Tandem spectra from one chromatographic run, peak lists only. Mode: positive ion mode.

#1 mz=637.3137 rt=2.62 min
110.0727:1766  141.1060:2065  157.1349:6523  175.1208:2771
185.1279:10000  186.1286:2961  215.1425:3206  217.0850:1740
259.1405:1848  286.1815:1848  437.2243:1820  565.2866:1902
632.5728:3015  632.8069:3669  633.0612:9893  633.3118:3452
633.5573:6768  634.7537:2336  634.8943:5952  635.1735:2147
635.3196:1875  637.3106:5161

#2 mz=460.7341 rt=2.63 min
172.0719:334  185.0915:372  209.1337:417  212.1390:311
254.1557:584  263.1382:10000  264.1421:3057  265.1560:569
329.6702:440  351.1852:402  355.1882:334  364.1873:501
369.1934:804  370.2000:334  378.6938:554  379.7122:311
379.7546:417  421.4780:379  451.7339:948  452.2407:759
452.7303:326  460.7302:728

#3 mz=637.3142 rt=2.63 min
86.0988:1228  110.0712:3523  157.1327:10000  185.0962:1317
185.1305:6353  217.0799:1780  293.1071:1174  357.1613:1157
540.9312:1228  557.2702:1174  604.4520:1210  625.0921:1282
632.5583:2847  632.8069:3291  633.0541:2705  633.3069:2349
634.7602:1672  634.8213:1548  634.8967:3718  635.0330:1886
635.3319:2615  637.3149:1423

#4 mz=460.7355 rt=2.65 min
120.0798:951  140.0825:602  263.0823:818  263.1361:10000
264.1373:1251  294.1662:469  307.1644:518  320.6597:529
329.6825:1179  350.1726:1011  351.1733:565  355.1630:505
357.1940:614  369.1889:1348  378.2006:975  378.6955:2106
403.8487:505  417.8378:710  424.2251:602  451.7273:1215
452.2338:1071  460.7292:2299

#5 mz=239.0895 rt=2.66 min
120.0823:1063  121.9897:406  144.9903:392  147.1161:392
153.0144:532  165.1107:308  170.9944:475  214.9835:406
218.0330:461  239.0878:10000

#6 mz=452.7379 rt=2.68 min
120.0804:1124  185.0924:306  237.1349:348  254.1647:359
263.1390:10000  264.1438:1951  312.6631:451  313.1688:306
321.6693:991  322.1868:306  350.1711:925  351.1792:616
361.1889:707  370.2012:1304  370.6962:669  380.2385:386
408.2446:792  443.7271:669  444.2345:359  450.2493:402
452.7340:1431

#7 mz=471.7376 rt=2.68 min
86.0979:10000  110.0725:2336  132.1016:7837  159.0919:1821
169.0763:2130  216.1118:1443  225.1163:1237  254.1542:1306
262.8885:1375  285.9083:1237  296.1561:3540  297.1521:1821
324.1446:5532  364.2232:1375  382.6948:1478  384.1954:1683
397.1341:1306  397.6851:1547  398.6527:1547  412.2338:1409
448.6920:2852  464.7320:1478

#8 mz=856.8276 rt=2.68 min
225.0996:2695  239.0884:5090  263.1390:7605  351.1773:2935
400.1745:3175  517.1653:2455  527.7353:6470  528.2438:3595
577.2697:2695  577.7792:3475  622.0231:2575  643.9971:2635
654.9512:2515  715.7403:2395  770.5780:2395  777.3104:2335
846.2166:2455  853.4897:3055  856.8375:10000

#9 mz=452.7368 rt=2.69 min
120.0815:672  263.1383:10000  264.1428:1720  312.6665:681
321.6688:760  347.1870:389  350.1711:611  356.7022:314
361.1904:606  361.6945:380  370.1995:870  370.6984:514
371.2063:349  408.2320:501  443.7280:411  444.2343:516
452.7352:1349

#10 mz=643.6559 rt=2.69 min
86.0989:2216  165.0186:1243  173.1288:9104  174.1353:1216
195.0890:1675  201.0938:1730  201.1242:10000  202.1278:2433
220.0189:1162  272.1668:1865  292.1157:1946  314.1693:1324
322.1895:1865  425.7398:1216  520.7711:1162  526.2575:1270
565.2808:1972  580.2665:2027  582.2914:1243  637.6627:1243
638.0073:1486  643.6603:7025

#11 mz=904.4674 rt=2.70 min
195.1464:548  217.0786:548  237.1341:597  274.0919:1259
329.0865:645  368.1301:565  375.1684:1177  427.1771:516
456.2345:500  686.7842:693  686.8295:516  757.4016:581
787.8414:597  805.3853:532  826.8425:500  846.8337:613
863.4211:548  863.7557:532  887.4301:532  896.2666:919
897.6636:565  904.4628:10000

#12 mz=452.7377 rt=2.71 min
120.0826:480  157.0993:438  189.0991:338  254.1590:507
263.1398:10000  264.1404:1176  312.6635:611  313.1665:426
321.6746:668  322.1751:323  350.1712:1356  356.2020:538
361.1928:557  370.1979:2358  371.1928:361  408.2282:465
443.7307:1030  452.7386:2120

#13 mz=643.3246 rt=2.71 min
140.0683:2578  173.1295:10000  175.0327:2969  201.0884:4219
201.1236:9219  222.2026:2969  234.1026:2578  251.1503:2812
259.0902:2656  323.1801:2578  341.9377:2578  386.7856:2578
428.7492:3516  480.2128:2656  480.8051:3125  514.2886:2656
535.8824:3750  552.4868:3438  576.6279:2656  615.6184:2891
632.6485:3750  643.3245:3438

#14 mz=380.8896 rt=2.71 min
103.0581:1263  120.0813:10000  121.0871:906  131.1058:934
132.9851:494  177.0107:604  185.0370:879  200.8970:549
226.1595:1154  245.1519:851  250.1190:879  251.1507:906
258.9427:797  268.1488:906  278.1716:1236  295.1394:989
313.0671:769  316.9733:906  350.2323:3186  350.7363:797

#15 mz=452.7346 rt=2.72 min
120.0798:1149  130.0510:504  157.0973:798  167.1272:462
175.1178:490  217.1313:728  237.1338:1135  238.1201:476
263.1402:10000  264.1403:1919  321.6675:1274  350.1739:1190
356.2082:476  356.8934:504  361.6889:1022  370.2268:476
370.7113:462  371.2023:742  386.8075:462  408.2315:532
409.2429:476  452.7361:2142

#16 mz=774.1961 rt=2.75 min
134.0201:867  159.0890:2081  200.0734:1098  216.0989:2659
257.1558:1735  353.1892:954  425.2502:867  458.0254:1011
486.9391:1156  491.7764:1272  670.3589:1359  678.8320:1011
684.3536:1041  684.4080:2283  716.0106:1098  717.3341:983
723.0245:1041  744.8784:1156  769.3176:1127  771.0594:1300
772.1249:983  774.2006:10000

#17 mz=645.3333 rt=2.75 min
157.1317:2331  199.0748:3004  210.1618:2331  216.1009:10000
227.0981:4048  272.1610:2454  276.1620:2331  310.1835:3190
324.1536:2944  328.7179:2637  329.2169:2577  342.7039:4048
353.2207:3067  504.7717:2760  569.2641:2944  574.6454:2514
625.3223:2391  633.7191:2514  637.5320:3067  637.7179:8709
639.6602:2391  645.3276:7849

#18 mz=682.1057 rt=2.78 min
110.0733:1831  155.0773:2310  254.1469:1099  263.1384:2085
263.1670:1127  312.8617:1267  368.1844:1183  397.6783:1409
400.8900:1127  421.1826:1661  456.9372:1071  519.2481:1295
554.8296:2590  555.3234:1493  569.8572:1212  591.9735:1183
605.7953:1155  656.3199:1267  666.0037:1437  671.0483:1521
678.9146:1183  682.1030:10000

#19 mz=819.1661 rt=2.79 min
129.1056:2332  191.0916:1908  202.0896:1525  263.1417:4536
313.2175:1781  423.2073:1611  428.9493:1822  464.2144:2543
470.2026:1781  484.7133:1695  527.7396:2628  577.2761:3432
577.7781:4536  636.3327:1525  657.7552:1822  670.8271:1695
706.9014:2076  724.6960:1611  755.3702:2035  758.3869:2289
799.8324:2670  819.1682:10000

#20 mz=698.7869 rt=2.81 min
120.0819:3352  159.0980:1521  177.0896:10000  231.0808:1859
235.1079:1691  240.1279:1887  244.0915:1465  306.1372:1295
311.1343:1099  324.1475:2028  326.1159:1071  352.1884:1353
497.1901:2141  542.2030:1183  558.1284:1381  575.6312:1633
602.2505:1240  611.2463:2423  654.2646:2197  655.2465:2197
681.3157:1240  695.0345:1267

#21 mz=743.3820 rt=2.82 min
104.0538:2131  120.0676:2659  150.0600:3027  198.0900:1790
199.0685:1526  216.0965:2842  226.1163:4790  242.1504:2184
278.1155:2290  375.1716:10000  376.1669:2578  457.2411:1895
651.0300:2184  656.4139:2184  684.3960:3948  685.3951:1632
693.6981:3369  694.0320:2896  737.3805:2448  737.6916:1553
740.2584:1605  743.3790:6660

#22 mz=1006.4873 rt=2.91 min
215.0535:1171  263.1313:1515  388.8592:1057  396.2330:1371
421.2156:943  464.2156:1028  582.8796:972  603.2616:943
643.9975:1285  729.1936:1028  731.8280:1028  732.8588:1829
803.0056:972  808.8831:972  828.7528:1086  868.1691:1486
884.9196:1028  898.7476:1343  910.3611:1028  999.4828:1428
1004.6038:1886  1006.4877:10000

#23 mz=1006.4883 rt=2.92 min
135.0042:2262  367.1460:1071  549.2922:1577  563.2667:2084
564.2719:1131  640.8024:1220  664.3025:1042  678.3206:1042
731.8480:2113  732.3452:2233  792.3307:1042  792.3627:1310
795.9182:1071  808.8759:1339  809.8797:2856  840.3456:1190
852.7210:1697  935.8096:1279  985.2585:1726  997.6786:1399
1004.2093:1131  1006.4933:10000

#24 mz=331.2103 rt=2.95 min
80.9510:1230  149.0691:3943  172.9772:1167  182.0635:1545
191.1054:883  192.9641:1830  212.8550:1262  235.1216:1987
243.1091:1262  255.0698:1041  255.1171:2019  269.1239:1010
270.9352:851  274.0278:820  300.1224:1388  307.2089:1136
308.0751:1262  314.1947:1041  329.0795:978  329.1303:1230
329.2191:1010  331.2107:10000

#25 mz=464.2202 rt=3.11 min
156.8916:915  210.1117:817  223.1295:1635  238.1820:1078
242.1022:850  243.1174:1111  271.2161:1046  277.0406:751
288.1480:654  288.1762:817  297.1292:4314  324.9498:784
332.1665:686  367.6524:1438  368.9191:1307  398.8466:1242
403.9679:915  405.2216:1046  406.9707:1177  431.0725:719
446.1988:1013  464.2194:10000

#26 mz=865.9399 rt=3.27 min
80.9509:2452  86.0956:1860  102.0565:2399  120.0840:3396
127.0841:2668  129.1015:2479  130.0641:2452  136.0735:4043
159.0923:10000  171.1154:2129  217.1273:1968  276.1592:2372
320.1338:1914  330.1398:2291  391.2272:2318  829.8104:1914
849.9453:2345  850.4227:2211  856.2425:4177  858.7258:2021
859.9396:3289  863.6149:2211

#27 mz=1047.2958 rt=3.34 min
120.0815:1248  145.0943:1310  187.1463:1393  204.0857:3306
272.1707:1788  274.0928:5635  292.0994:2162  343.2055:10000
427.2839:1768  784.4683:1497  802.4682:1372  845.8761:1580
950.5950:1393  961.1724:1351  1014.8697:1248  1018.7722:1372
1028.5104:1331  1028.8021:1331  1032.6371:2578  1036.5490:1476
1043.5195:1310  1047.2932:4678

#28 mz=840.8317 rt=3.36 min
86.0974:686  120.0802:573  187.1441:2952  215.1390:3340
217.1332:671  245.1288:1155  272.1714:1041  277.1168:1115
328.2224:2664  329.2258:911  343.2073:10000  344.2103:1234
358.2101:750  376.1823:899  427.2927:1902  703.4055:620
837.4395:614  837.6322:1141  837.8310:2046  838.0399:1161
838.2391:1476  838.6282:573

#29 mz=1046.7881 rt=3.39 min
186.0764:1829  187.1440:800  204.0836:2300  208.1074:745
215.1410:2991  249.1241:734  272.1710:1555  274.0930:1829
275.0949:723  292.0990:1840  328.2246:3362  343.2088:10000
344.2142:1183  376.1866:942  393.2151:745  574.3607:1041
965.2411:865  1009.7170:800  1031.9478:734  1042.8827:800
1043.1876:1412  1046.7903:5225

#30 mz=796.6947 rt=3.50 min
86.0980:2959  102.0555:1642  110.0719:1493  121.0863:1020
169.1309:2090  186.0857:1169  281.1662:1741  299.1718:1318
367.2309:2462  395.2320:2164  397.2503:1169  473.2002:1244
730.6326:1517  732.0346:1144  780.1752:1144  791.9385:2910
792.1811:2959  792.4362:1816  792.6797:2189  793.1903:2388
793.4357:995  796.6923:10000

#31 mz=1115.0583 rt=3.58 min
148.0632:2275  171.1137:2609  174.0885:2140  226.1172:1973
316.1118:2075  334.1210:2140  358.1740:3780  462.2124:2442
478.2109:2442  674.3629:3345  761.3969:3379  874.4869:5986
980.7837:2341  1005.4590:2609  1013.3888:2341  1065.2498:2275
1097.1774:5116  1109.1840:2241  1110.0299:2075  1110.4449:2041
1112.9039:3546  1115.0532:10000

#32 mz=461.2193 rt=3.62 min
113.0224:815  130.0863:683  199.0627:815  201.0810:727
209.0790:661  215.1067:815  225.1264:2820  229.0412:551
267.1740:5176  268.1752:1101  269.1879:485  280.0197:595
285.1850:10000  286.1888:2489  300.1442:727  336.2383:639
357.0405:859  383.1343:617  405.2226:485  412.7453:1035
418.9757:705  437.0342:617

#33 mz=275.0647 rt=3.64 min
78.9521:314  167.0419:339  230.1527:327  275.0649:10000

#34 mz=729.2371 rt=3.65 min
269.0485:476  275.0658:448  287.0595:403  305.0646:384
323.0810:475  499.1421:3286  500.1447:858  517.1530:10000
518.1552:3115  519.1633:705

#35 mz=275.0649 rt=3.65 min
227.2007:224  259.0265:159  275.0656:10000

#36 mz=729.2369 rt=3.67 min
269.0496:515  275.0649:370  287.0588:325  305.0699:313
323.0796:420  499.1415:3967  500.1503:870  517.1529:10000
518.1572:2751  519.1541:576

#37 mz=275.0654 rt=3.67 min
102.0911:264  158.0772:502  160.0417:291  230.2414:515
256.2576:1810  275.0666:10000

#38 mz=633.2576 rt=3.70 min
181.0458:968  212.1301:914  232.1236:887  239.1222:1156
257.1271:1129  299.1396:5889  300.1407:1371  301.1259:1774
326.1276:860  333.1477:833  353.1389:887  406.8404:806
412.1741:914  427.1565:968  429.1740:1102  447.5174:860
459.3262:1075  510.2542:887  517.0083:887  570.2242:1237
577.1205:1210  633.2599:10000

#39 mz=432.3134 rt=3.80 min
76.0428:872  144.0892:973  175.1463:939  210.1226:1913
211.1444:1107  225.1668:1141  279.1030:1309  294.8742:1309
321.2584:2852  328.8818:1309  331.2338:872  339.2741:1241
340.2800:1410  348.2621:1309  365.1268:1107  381.1832:1006
389.2169:1208  410.7369:1107  413.3118:1208  414.3016:10000
415.2976:1913  416.3152:1006

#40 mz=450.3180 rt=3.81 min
145.1001:424  158.0810:1074  161.1324:504  175.1479:438
179.1288:398  180.8996:623  229.1966:451  245.0871:424
251.1234:424  278.1760:1088  281.1925:385  292.1942:424
294.2081:597  307.2029:424  311.2839:398  321.2270:478
321.2579:1592  330.1312:570  379.1008:438  414.3001:10000
415.3020:2759  432.3127:504

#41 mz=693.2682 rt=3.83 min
147.0957:2061  263.1559:1182  347.2290:912  355.1912:2974
356.1909:1858  361.0806:4663  381.2420:1081  405.1472:912
416.7307:912  437.7695:1081  450.8320:1047  460.1663:946
481.8589:1284  531.2271:1655  575.2027:1149  603.9720:980
606.9492:878  614.9169:878  647.7385:1149  649.0292:878
657.1791:980  693.2763:10000

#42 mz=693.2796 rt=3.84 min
178.8850:769  245.0487:1016  264.1394:892  266.1664:1477
322.9023:862  353.1248:1200  355.1908:3477  356.1911:1600
361.0740:9321  362.0748:1969  393.0531:1108  408.7203:954
428.0503:1323  454.7954:984  531.2198:3354  588.9788:1200
592.0628:954  618.1526:1138  631.1033:923  670.7123:862
687.8852:1692  693.2751:10000

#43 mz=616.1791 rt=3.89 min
186.9673:1266  210.9243:1434  254.9271:1603  269.9330:2068
289.9449:1434  291.9367:1646  291.9899:1350  311.9541:1730
351.9635:2025  413.9776:1730  432.7635:1309  455.9817:1309
478.0120:1309  514.7720:1814  514.8837:1393  530.9764:1393
539.9957:1350  540.0394:1772  545.2177:1688  565.5011:1266
599.9921:1519  616.1772:10000

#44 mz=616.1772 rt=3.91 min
120.0805:597  185.9451:370  186.9570:370  191.9601:454
249.8939:394  287.9454:382  290.9217:562  309.9531:406
331.9550:1183  353.0314:406  366.8029:514  461.0109:573
498.1558:633  530.1628:394  540.0131:848  555.2146:514
557.1575:1542  558.1595:765  579.0402:382  584.6766:741
614.1885:442  616.1786:10000

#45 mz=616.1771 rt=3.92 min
143.1129:230  144.0873:249  228.9122:287  239.0063:256
349.9569:230  394.9552:217  407.2879:243  413.9940:275
498.1469:927  516.8096:243  540.0138:390  555.1736:224
557.1683:1750  558.1503:370  558.1805:460  560.0000:256
560.1755:262  601.5339:230  607.8005:236  613.3010:224
614.1805:1105  616.1755:10000

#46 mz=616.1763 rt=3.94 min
146.1170:125  203.1788:115  280.9314:112  311.9626:112
331.9571:137  351.9754:122  393.9744:221  411.9803:122
413.1485:143  413.9659:137  475.9891:156  477.9920:137
496.1579:162  498.1446:863  499.1586:287  500.1487:125
540.0054:215  555.1941:181  557.1686:817  558.1664:745
614.1868:648  616.1767:10000

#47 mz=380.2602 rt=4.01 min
140.0801:530  250.2079:606  262.8483:631  264.2685:10000
265.2710:1591  266.1783:1061  266.2690:884  294.9616:707
307.1646:606  309.0480:581  337.0699:631  341.2358:657
348.0645:934  362.2514:1161  362.3152:505  363.0280:985
378.2360:505

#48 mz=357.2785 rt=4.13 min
76.0327:747  99.9894:601  127.0240:1147  133.1026:619
135.1172:856  147.1189:1147  155.0468:801  179.1161:656
201.1542:619  203.1762:1075  215.1760:984  216.1852:619
221.1532:1075  229.2010:656  233.1523:710  241.1960:638
247.1678:838  262.1912:1093  273.1921:747  322.2564:729
339.2676:1020  357.2770:10000

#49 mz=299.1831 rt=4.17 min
80.9471:811  108.1053:737  175.1523:614  184.9373:983
186.2174:540  189.0050:565  208.2616:590  223.1331:860
239.2290:442  241.1635:836  243.8419:811  249.0651:860
253.1738:786  255.1305:614  259.1281:712  274.8937:467
282.2834:688  299.1851:10000

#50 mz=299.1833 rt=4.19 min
158.9898:719  253.1843:445  256.2846:462  257.2468:651
299.1845:10000

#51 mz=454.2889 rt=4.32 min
96.0897:303  132.1204:331  150.1360:523  155.0090:978
185.1287:523  215.1871:468  216.0583:454  222.8845:551
282.2744:1019  308.1825:386  312.8564:661  313.2747:10000
314.2787:1777  316.3008:468  353.2677:454  393.2424:1337
428.7703:358  436.2857:551  437.2856:496  438.2814:579
454.2844:1736

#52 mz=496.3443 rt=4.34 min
100.9484:818  104.1050:765  184.0739:10000  280.2779:897
357.2080:1003  357.3135:923  357.9626:739  375.9568:739
377.0364:1135  395.9198:818  415.1259:1003  420.1969:686
430.7068:1425  431.2006:844  435.1583:950  435.3007:1399
437.2081:3694  440.9019:739  455.2867:739  478.3238:660
493.2466:1029  496.3459:3376

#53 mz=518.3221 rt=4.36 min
104.1083:2810  146.9840:1307  176.9891:314  184.0750:601
309.3006:366  313.2776:719  324.8825:418  334.8704:444
389.1527:340  415.2261:837  444.9713:314  451.1316:640
459.2468:10000  460.2665:1490  461.1978:536  461.2570:706
462.3327:418  479.0489:418  485.3851:392  515.3013:340
518.3173:6538

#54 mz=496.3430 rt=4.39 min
104.1088:2024  105.1075:214  184.0734:6938  185.0740:266
313.2704:368  478.3309:965  496.3402:10000

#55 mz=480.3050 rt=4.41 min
141.1637:389  308.2974:642  309.2965:561  339.2905:10000
340.2891:2396  419.2533:1058  462.3091:389  462.6805:316
463.2996:470  480.3062:1311

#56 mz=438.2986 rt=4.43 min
125.0156:502  155.0113:1158  164.1176:618  198.0295:1023
198.0545:482  221.7507:753  266.2832:3611  267.2877:463
284.2951:1853  285.3001:1564  306.9085:482  312.7900:521
364.2644:1139  373.2082:753  387.6745:753  395.2407:502
396.2773:482  397.2245:772  397.2616:618  402.1767:618
420.2872:2817  438.2967:10000

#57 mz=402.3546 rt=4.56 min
106.0746:987  127.0782:1349  131.9741:1086  174.1193:1151
274.9536:855  277.2111:1776  283.2625:6841  284.2665:1415
300.1963:921  324.0044:1184  326.2115:1217  334.8769:987
339.3198:1184  367.9979:1118  380.3536:855  383.2084:954
384.2586:987  384.3051:1053  391.1015:1415  400.2801:1382
400.3434:2040  402.3563:10000

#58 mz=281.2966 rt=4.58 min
83.0877:1014  160.9603:1218  163.0068:667  206.1633:609
237.0937:1072  243.1293:928  244.9297:724  281.2937:10000

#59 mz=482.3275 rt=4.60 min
84.0847:930  120.0866:620  128.0071:958  177.1260:873
187.0801:648  203.1466:1155  236.9054:901  248.1729:901
248.9472:901  285.2831:1240  285.9490:901  301.2088:873
310.3032:1747  312.2314:676  319.2298:901  340.3007:1099
341.3037:10000  342.2745:930  342.3097:3438  343.3221:845
443.3373:676  445.0936:789

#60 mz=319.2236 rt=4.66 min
207.1166:573  217.9466:430  245.1753:477  271.1031:1217
275.1302:597  275.1545:549  288.1278:525  297.0937:716
297.8875:716  317.1675:525  319.2220:10000

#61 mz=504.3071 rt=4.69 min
164.0112:1169  177.1619:1006  185.1159:942  192.0020:1266
220.8648:1169  225.9075:942  235.1684:909  236.9685:1493
239.0113:1364  319.2244:1006  335.2564:1266  341.3083:3247
361.2344:1006  381.0188:1201  401.1532:1234  423.3389:1201
443.2570:1818  458.8744:1299  461.2617:10000  462.2679:5098
487.2909:974  501.3438:1493

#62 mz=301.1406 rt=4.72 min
81.0742:606  85.1034:886  99.1189:443  111.1235:1072
127.1109:769  135.1204:839  140.1130:629  143.1079:1002
149.1296:769  168.1491:956  176.1118:652  181.1608:2028
183.1741:583  185.1527:536  225.0781:933  247.2411:2634
248.8894:886  257.2697:536  265.2572:1469  283.2655:2355
299.1916:583  301.1400:10000

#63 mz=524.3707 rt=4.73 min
90.9762:578  104.1093:1514  105.1096:976  111.0460:598
121.0996:697  183.2130:518  184.0716:4722  216.1909:876
217.1562:757  240.9371:717  245.0462:558  269.1020:518
286.8333:558  296.8472:578  306.7646:518  309.1898:578
342.3308:637  448.2890:598  506.3268:618  522.3505:1155
522.5978:757  524.3690:10000

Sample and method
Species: Homo sapiens
Acquired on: maXis
Study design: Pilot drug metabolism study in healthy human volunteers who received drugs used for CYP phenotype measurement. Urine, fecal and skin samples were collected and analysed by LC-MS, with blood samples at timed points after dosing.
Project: DrugMetabolism
